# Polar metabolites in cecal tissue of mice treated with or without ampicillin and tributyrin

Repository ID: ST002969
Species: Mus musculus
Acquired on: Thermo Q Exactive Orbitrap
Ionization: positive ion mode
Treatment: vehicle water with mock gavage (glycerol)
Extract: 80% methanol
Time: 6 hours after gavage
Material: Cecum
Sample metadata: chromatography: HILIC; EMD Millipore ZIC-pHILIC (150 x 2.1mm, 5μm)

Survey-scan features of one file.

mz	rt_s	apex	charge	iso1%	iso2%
233.113	641	7.1e4	-	-	-
228.086	641	6.9e4	-	-	-
261.121	641	6.4e4	-	-	-
173.136	641	6.0e4	-	-	-
201.087	641	5.8e4	-	-	-
221.100	641	5.5e4	-	-	-
479.090	641	1.3e5	1	17	3
341.174	643	2.7e5	-	-	-
198.124	643	2.7e5	-	-	-
175.023	643	1.7e5	-	-	-
132.138	643	1.4e5	-	-	-
190.996	643	1.3e5	-	-	-
132.090	643	1.1e5	-	-	-
106.050	643	1.0e5	-	-	-
197.005	643	1.0e5	-	-	-
212.978	643	8.0e4	-	-	-
280.104	643	7.1e4	-	-	-
157.133	643	6.6e4	-	-	-
160.133	643	6.2e4	-	-	-
97.076	643	5.6e4	-	-	-
192.113	643	5.3e4	-	-	-
631.123	643	5.1e5	1	25	5
435.192	645	1.1e5	-	-	-
436.184	645	6.2e4	-	-	-
168.065	647	6.1e5	-	-	-
175.108	647	1.3e5	-	-	-
155.081	647	6.0e4	-	-	-
309.138	647	5.7e4	-	-	-
494.211	647	1.2e5	1	19	8
455.167	647	5.5e4	1	24	-
434.189	649	5.6e5	-	-	-
242.102	649	2.5e5	1	14	-
252.049	649	2.5e5	-	-	-
313.139	649	1.4e5	-	-	-
222.080	649	8.9e4	-	-	-
232.040	649	7.9e4	-	-	-
205.090	649	6.6e4	-	-	-
216.066	649	6.2e4	-	-	-
336.155	649	6.1e4	-	-	-
138.091	649	5.6e4	-	-	-
445.165	649	1.3e5	-	-	-
461.139	649	8.6e4	-	-	-
338.087	651	4.5e5	1	18	-
276.126	651	4.1e5	-	-	-
160.108	651	3.4e5	-	-	-
215.103	651	2.3e5	-	-	-
192.123	651	1.2e5	-	-	-
215.139	651	9.8e4	-	-	-
222.196	651	9.6e4	-	-	-
360.069	651	9.4e4	-	-	-
262.091	651	9.2e4	-	-	-
172.108	651	9.1e4	-	-	-
145.097	651	7.3e4	-	-	-
248.113	651	6.7e4	-	-	-
105.068	651	6.1e4	-	-	-
155.118	651	5.8e4	-	-	-
159.149	653	2.9e5	-	-	-
240.109	653	2.0e5	-	-	-
198.076	653	1.0e5	-	-	-
76.076	653	6.1e4	-	-	-
103.086	655	1.5e5	-	-	-
175.058	655	1.3e5	-	-	-
196.060	655	1.2e5	-	-	-
278.065	655	1.1e5	-	-	-
164.038	655	8.4e4	-	-	-
237.160	656	1.7e5	-	-	-
74.060	656	1.6e5	-	-	-
176.164	656	9.7e4	-	-	-
130.134	656	6.6e4	-	-	-
62.060	656	5.7e4	-	-	-
277.130	656	5.5e4	-	-	-
637.287	657	1.8e5	1	40	9
134.081	658	5.9e5	-	-	-
327.158	658	5.0e5	-	-	-
131.081	658	4.0e5	-	-	-
189.123	658	3.1e5	-	-	-
194.129	658	2.9e5	-	-	-
83.085	658	1.6e5	-	-	-
130.050	658	1.5e5	-	-	-
159.113	658	1.4e5	-	-	-
488.178	659	7.4e4	1	19	-
143.118	660	6.4e5	-	-	-
157.097	660	6.2e5	-	-	-
203.139	660	6.2e5	-	-	-
117.067	660	5.8e5	-	-	-
75.075	660	4.4e5	-	-	-
198.089	660	4.1e5	-	-	-
271.140	660	2.2e5	-	-	-
142.134	660	2.1e5	-	-	-
277.089	662	2.6e5	-	-	-
104.079	664	4.3e5	-	-	-
221.186	668	5.1e5	-	-	-
160.097	670	2.7e5	-	-	-
203.139	676	3.7e5	-	-	-
61.078	676	3.2e5	-	-	-
229.155	676	2.9e5	-	-	-
102.102	678	5.6e5	-	-	-
190.144	678	4.4e5	-	-	-
202.180	678	2.8e5	-	-	-
268.137	678	2.5e5	-	-	-
131.118	678	2.0e5	-	-	-
196.144	678	1.3e5	-	-	-
222.097	678	1.2e5	-	-	-
324.053	678	1.1e5	-	-	-
231.170	678	9.6e4	-	-	-
589.173	678	1.6e5	1	23	5
517.169	678	1.1e5	1	22	5
605.147	678	8.5e4	1	23	9
116.107	679	5.2e5	-	-	-
73.076	679	3.2e5	-	-	-
119.016	679	2.5e5	-	-	-
194.117	679	2.3e5	-	-	-
158.092	679	1.7e5	-	-	-
74.060	679	1.7e5	-	-	-
150.112	679	1.4e5	-	-	-
144.048	679	1.3e5	-	-	-
362.086	679	9.7e4	-	-	-
136.043	679	9.3e4	-	-	-
131.081	679	9.2e4	-	-	-
158.117	679	8.8e4	-	-	-
223.155	679	7.6e4	-	-	-
216.123	679	7.0e4	-	-	-
283.129	679	6.1e4	-	-	-
123.055	681	6.3e5	-	-	-
213.123	681	3.5e5	-	-	-
128.118	681	3.2e5	-	-	-
168.065	681	2.6e5	-	-	-
99.091	681	2.4e5	-	-	-
128.070	681	2.3e5	-	-	-
146.980	681	2.3e5	-	-	-
117.102	681	2.1e5	-	-	-
189.135	681	1.8e5	-	-	-
144.102	681	1.7e5	-	-	-
73.084	681	1.6e5	-	-	-
260.053	681	1.5e5	-	-	-
192.074	681	1.3e5	-	-	-
172.144	681	1.2e5	-	-	-
176.092	681	1.1e5	-	-	-
124.039	681	1.0e5	-	-	-
156.077	681	9.9e4	-	-	-
240.142	681	9.2e4	-	-	-
198.076	681	8.6e4	-	-	-
110.071	681	7.8e4	-	-	-
236.073	681	7.2e4	-	-	-
182.081	681	7.1e4	-	-	-
183.113	681	6.8e4	-	-	-
83.085	681	6.5e4	-	-	-
147.091	681	5.4e4	-	-	-
476.229	682	6.7e4	1	20	5
134.117	683	7.0e5	-	-	-
198.087	683	6.3e5	1	12	-
194.085	683	4.3e5	-	-	-
88.087	683	3.8e5	-	-	-
188.103	683	1.6e5	-	-	-
140.082	683	1.4e5	-	-	-
159.113	683	1.2e5	-	-	-
171.090	683	1.2e5	-	-	-
244.191	683	1.1e5	-	-	-
186.076	683	1.1e5	-	-	-
230.113	683	1.0e5	-	-	-
208.048	683	9.6e4	-	-	-
158.081	683	8.4e4	-	-	-
84.055	683	7.0e4	-	-	-
253.129	683	5.4e4	-	-	-
189.102	685	1.7e5	-	-	-
200.103	685	1.6e5	-	-	-
102.055	685	1.1e5	-	-	-
280.139	685	9.7e4	-	-	-
315.158	685	9.1e4	-	-	-
76.039	685	8.5e4	-	-	-
73.065	685	7.8e4	-	-	-
297.144	685	6.6e4	-	-	-
148.097	687	5.7e5	-	-	-
219.097	687	4.7e5	-	-	-
187.108	687	4.3e5	-	-	-
214.091	687	3.9e5	-	-	-
130.159	687	3.4e5	-	-	-
103.086	687	3.1e5	-	-	-
176.128	687	3.0e5	-	-	-
112.087	687	1.8e5	-	-	-
85.076	687	1.8e5	-	-	-
95.060	687	1.7e5	-	-	-
99.055	687	1.5e5	-	-	-
170.128	687	1.3e5	-	-	-
170.117	687	1.2e5	-	-	-
206.102	687	1.2e5	-	-	-
156.065	687	1.1e5	-	-	-
151.097	687	1.1e5	-	-	-
89.079	687	1.1e5	-	-	-
172.071	687	1.0e5	-	-	-
78.956	687	1.0e5	-	-	-
155.107	687	8.4e4	-	-	-
89.071	687	6.6e4	-	-	-
126.055	687	6.5e4	-	-	-
121.076	689	3.8e5	-	-	-
212.139	689	3.8e5	-	-	-
163.133	689	2.3e5	-	-	-
172.116	689	2.1e5	-	-	-
139.098	689	1.9e5	-	-	-
252.049	689	1.9e5	-	-	-
115.086	689	1.2e5	-	-	-
142.086	689	1.0e5	-	-	-
128.953	689	8.3e4	-	-	-
226.107	689	7.3e4	-	-	-
102.102	691	4.0e5	-	-	-
125.071	691	2.8e5	-	-	-
84.044	691	1.5e5	-	-	-
217.118	691	1.5e5	-	-	-
210.112	691	1.5e5	-	-	-
130.097	691	1.0e5	-	-	-
115.069	691	8.6e4	-	-	-
162.179	693	2.8e5	-	-	-
148.043	693	2.3e5	-	-	-
166.086	693	1.8e5	-	-	-
59.072	693	1.5e5	-	-	-
55.054	693	1.2e5	-	-	-
491.247	693	8.9e4	1	22	8
103.039	695	3.5e5	-	-	-
204.087	695	3.5e5	-	-	-
85.028	695	2.2e5	-	-	-
102.091	697	5.0e5	-	-	-
162.045	697	2.8e5	-	-	-
120.102	697	2.6e5	-	-	-
147.115	699	2.1e5	-	-	-
101.060	699	1.3e5	-	-	-
59.069	699	8.7e4	-	-	-
79.021	701	2.5e5	-	-	-
76.076	701	2.0e5	-	-	-
166.086	701	1.8e5	-	-	-
98.071	701	1.6e5	-	-	-
84.044	701	1.1e5	-	-	-
161.092	702	4.9e5	-	-	-
141.066	702	4.5e5	-	-	-
102.128	702	4.1e5	-	-	-
89.071	702	3.2e5	-	-	-
88.087	702	2.2e5	-	-	-
154.050	702	1.6e5	-	-	-
56.050	704	2.5e5	-	-	-
204.087	704	2.0e5	-	-	-
172.060	704	1.8e5	-	-	-
64.016	704	1.5e5	-	-	-
59.049	704	7.3e4	-	-	-
88.112	706	4.4e5	-	-	-
192.062	706	2.2e5	-	-	-
174.112	706	1.0e5	-	-	-
227.079	706	7.4e4	-	-	-
86.071	706	6.2e4	-	-	-
333.169	708	5.5e5	-	-	-
144.102	708	4.8e5	-	-	-
167.013	708	4.4e5	-	-	-
162.076	708	2.8e5	-	-	-
149.082	708	2.4e5	-	-	-
123.078	708	1.8e5	-	-	-
137.046	708	1.7e5	-	-	-
160.097	708	1.6e5	-	-	-
170.117	708	1.4e5	-	-	-
60.056	708	1.4e5	-	-	-
256.081	708	1.2e5	-	-	-
151.096	708	1.1e5	-	-	-
203.015	708	1.0e5	-	-	-
268.053	708	9.5e4	-	-	-
251.141	708	9.4e4	-	-	-
76.039	708	9.3e4	-	-	-
150.058	708	9.3e4	-	-	-
62.060	708	9.0e4	-	-	-
254.102	708	8.3e4	-	-	-
239.114	708	7.6e4	-	-	-
126.055	708	7.2e4	-	-	-
106.050	708	6.9e4	-	-	-
105.066	708	6.7e4	-	-	-
299.124	708	6.2e4	-	-	-
280.139	708	5.7e4	-	-	-
89.034	708	5.7e4	-	-	-
144.982	710	5.1e5	-	-	-
176.128	710	2.9e5	-	-	-
192.123	710	2.6e5	-	-	-
120.065	710	2.1e5	-	-	-
74.060	710	2.0e5	-	-	-
253.122	710	1.2e5	-	-	-
170.081	710	9.8e4	-	-	-
218.989	710	7.6e4	-	-	-
233.149	710	6.9e4	-	-	-
172.097	710	6.4e4	-	-	-
124.039	712	1.7e5	-	-	-
146.165	712	1.3e5	-	-	-
188.139	712	1.1e5	-	-	-
84.081	712	1.0e5	-	-	-
288.122	712	8.7e4	-	-	-
152.039	712	8.0e4	-	-	-
260.074	712	7.3e4	-	-	-
190.090	712	6.7e4	-	-	-
152.071	712	6.6e4	-	-	-
156.065	714	4.1e5	-	-	-
144.065	714	1.3e5	-	-	-
233.113	714	1.1e5	-	-	-
240.142	714	8.8e4	-	-	-
101.115	714	7.3e4	-	-	-
208.060	716	5.9e5	1	15	-
198.087	716	2.2e5	-	-	-
128.070	716	1.6e5	-	-	-
188.128	716	1.3e5	-	-	-
114.055	716	1.2e5	-	-	-
276.048	716	6.0e4	-	-	-
191.055	716	5.8e4	-	-	-
98.060	716	5.8e4	-	-	-
852.180	716	5.3e4	1	33	11
123.055	718	6.7e5	-	-	-
239.139	718	5.7e5	-	-	-
129.066	718	3.7e5	-	-	-
198.076	718	3.2e5	1	9	-
205.004	718	2.6e5	-	-	-
224.113	718	1.9e5	-	-	-
190.118	718	1.8e5	-	-	-
189.030	718	1.5e5	-	-	-
156.102	718	1.1e5	-	-	-
269.149	718	1.1e5	-	-	-
206.102	718	1.0e5	-	-	-
260.113	718	8.2e4	-	-	-
220.082	718	7.5e4	-	-	-
257.161	718	5.6e4	-	-	-
270.112	718	5.5e4	-	-	-
231.145	718	5.4e4	-	-	-
137.065	718	5.3e4	-	-	-
245.150	720	6.3e5	1	12	-
255.134	720	2.5e5	-	-	-
203.103	720	1.0e5	-	-	-
283.105	720	9.5e4	-	-	-
150.058	720	7.6e4	-	-	-
170.970	720	7.4e4	-	-	-
256.165	720	7.2e4	-	-	-
194.118	722	1.9e5	-	-	-
186.087	722	7.0e4	-	-	-
106.075	722	6.4e4	-	-	-
114.091	724	4.3e5	1	10	-
268.104	724	4.1e5	-	-	-
87.044	724	3.5e5	-	-	-
276.196	724	3.2e5	-	-	-
172.116	724	1.5e5	-	-	-
214.119	724	1.4e5	-	-	-
315.158	724	1.2e5	-	-	-
244.191	724	1.1e5	-	-	-
229.155	724	8.6e4	-	-	-
254.161	724	8.1e4	-	-	-
216.098	724	7.9e4	-	-	-
158.154	724	7.4e4	-	-	-
115.123	724	6.3e4	-	-	-
236.073	724	6.2e4	-	-	-
243.134	724	5.5e4	-	-	-
205.068	726	2.5e5	-	-	-
218.113	726	2.4e5	-	-	-
252.049	726	2.2e5	-	-	-
202.107	726	2.0e5	-	-	-
201.087	726	1.9e5	-	-	-
131.081	726	1.8e5	-	-	-
270.181	726	1.8e5	-	-	-
112.050	726	1.5e5	-	-	-
123.044	726	1.1e5	-	-	-
102.055	726	1.1e5	-	-	-
187.108	726	1.0e5	-	-	-
186.076	726	9.2e4	-	-	-
235.080	726	8.8e4	-	-	-
209.069	726	8.1e4	-	-	-
232.040	726	7.8e4	-	-	-
174.085	726	7.7e4	-	-	-
276.155	726	7.4e4	-	-	-
157.097	726	6.6e4	-	-	-
105.068	726	6.3e4	-	-	-
145.099	726	6.0e4	-	-	-
119.083	726	5.7e4	-	-	-
155.118	726	5.5e4	-	-	-
463.133	726	1.6e5	1	17	7
447.159	726	1.2e5	1	17	3
136.076	728	5.9e5	-	-	-
161.092	728	4.7e5	-	-	-
265.131	728	2.7e5	1	12	29
260.124	728	2.2e5	-	-	-
251.054	728	1.9e5	-	-	-
293.063	728	1.8e5	-	-	-
230.113	728	1.6e5	-	-	-
319.151	728	1.4e5	-	-	-
297.144	728	1.4e5	-	-	-
150.112	728	1.3e5	-	-	-
226.045	728	1.2e5	-	-	-
281.107	728	1.0e5	-	-	-
242.019	728	8.3e4	-	-	-
191.105	728	8.1e4	-	-	-
266.076	728	7.5e4	-	-	-
274.187	728	7.2e4	-	-	-
244.129	728	6.9e4	-	-	-
282.050	728	6.5e4	-	-	-
254.113	728	6.3e4	-	-	-
229.118	728	5.6e4	-	-	-
206.139	728	5.5e4	-	-	-
147.044	728	5.5e4	-	-	-
164.128	730	6.2e5	1	7	-
102.091	730	3.2e5	-	-	-
125.071	730	2.6e5	-	-	-
172.119	730	1.9e5	-	-	-
231.134	730	1.3e5	-	-	-
193.097	730	1.1e5	-	-	-
